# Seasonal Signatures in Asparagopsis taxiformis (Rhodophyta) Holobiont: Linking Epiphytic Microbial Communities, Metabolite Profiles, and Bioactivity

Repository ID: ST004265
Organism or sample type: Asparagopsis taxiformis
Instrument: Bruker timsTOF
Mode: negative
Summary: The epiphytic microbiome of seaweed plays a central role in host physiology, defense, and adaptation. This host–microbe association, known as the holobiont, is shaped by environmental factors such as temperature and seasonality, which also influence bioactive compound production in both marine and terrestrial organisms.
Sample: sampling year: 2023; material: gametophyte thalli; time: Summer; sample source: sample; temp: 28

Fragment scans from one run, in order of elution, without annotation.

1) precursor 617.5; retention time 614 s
126.9	319
283.3	218
284.3	170
363.2	934
364.2	179
531.4	942
532.4	628
601.5	999
602.4	366
603.5	249
617.5	388

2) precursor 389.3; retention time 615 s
329.3	999

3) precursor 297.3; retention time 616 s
221.1	413
297.3	999

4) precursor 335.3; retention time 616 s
335.3	999

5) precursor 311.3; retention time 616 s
310.3	205
311.3	999

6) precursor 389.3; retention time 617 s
329.3	961
329.3	999

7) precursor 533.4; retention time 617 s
126.9	87
219.1	43
473.4	44
473.4	999
474.4	359
475.4	77
533.4	70

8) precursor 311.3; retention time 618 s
310.3	27
311.3	999

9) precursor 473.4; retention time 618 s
311.3	289
473.3	143
473.4	999

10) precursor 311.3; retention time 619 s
126.9	38
311.3	999

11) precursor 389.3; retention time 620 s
329.3	999

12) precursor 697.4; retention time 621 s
126.9	865
236.1	566
367.4	741
621.4	494
697.4	999

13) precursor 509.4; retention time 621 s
433.3	880
509.3	999

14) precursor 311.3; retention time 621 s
126.9	78
311.3	999

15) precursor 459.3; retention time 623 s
415.3	284
459.3	999

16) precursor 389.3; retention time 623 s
329.3	962
330.3	999

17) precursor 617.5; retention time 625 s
141.0	109
283.3	171
284.3	130
363.2	784
365.2	156
531.4	999
532.4	203
601.4	755
602.5	592
603.5	127
617.5	351

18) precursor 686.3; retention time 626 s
126.9	331
312.3	350
355.3	212
641.6	999
642.6	387

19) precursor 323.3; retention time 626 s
323.3	999

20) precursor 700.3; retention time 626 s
312.3	281
313.3	44
476.3	115
496.3	56
641.6	999
642.6	334

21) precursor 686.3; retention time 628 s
126.9	226
312.3	361
456.3	316
516.3	248
641.6	999
642.6	485

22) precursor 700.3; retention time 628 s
126.9	89
265.0	60
305.0	52
312.3	369
313.3	67
313.3	82
313.3	71
476.3	60
496.3	95
641.6	999
642.6	377

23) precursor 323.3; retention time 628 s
323.3	999

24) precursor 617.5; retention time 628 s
126.9	191
284.3	265
363.2	999
364.2	309
531.4	573
532.4	382
533.4	181
601.5	986
602.4	392
617.5	305

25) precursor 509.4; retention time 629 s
126.9	999
509.3	910

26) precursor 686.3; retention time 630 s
126.9	133
211.1	210
557.5	118
641.6	999
642.6	155

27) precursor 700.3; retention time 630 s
107.1	68
126.9	80
227.2	60
294.2	62
312.3	444
313.3	96
456.3	69
476.3	108
496.3	163
516.3	68
641.6	999
642.6	322
667.4	60
700.4	216

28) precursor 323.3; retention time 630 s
128.4	299
255.0	322
323.3	401
323.3	999

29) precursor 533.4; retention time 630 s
473.4	999
474.4	365
475.4	76
533.4	81

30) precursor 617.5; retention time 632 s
126.9	122
283.3	247
363.2	972
364.2	155
531.4	833
532.4	318
533.4	113
553.2	172
601.5	999
602.5	482
617.5	419
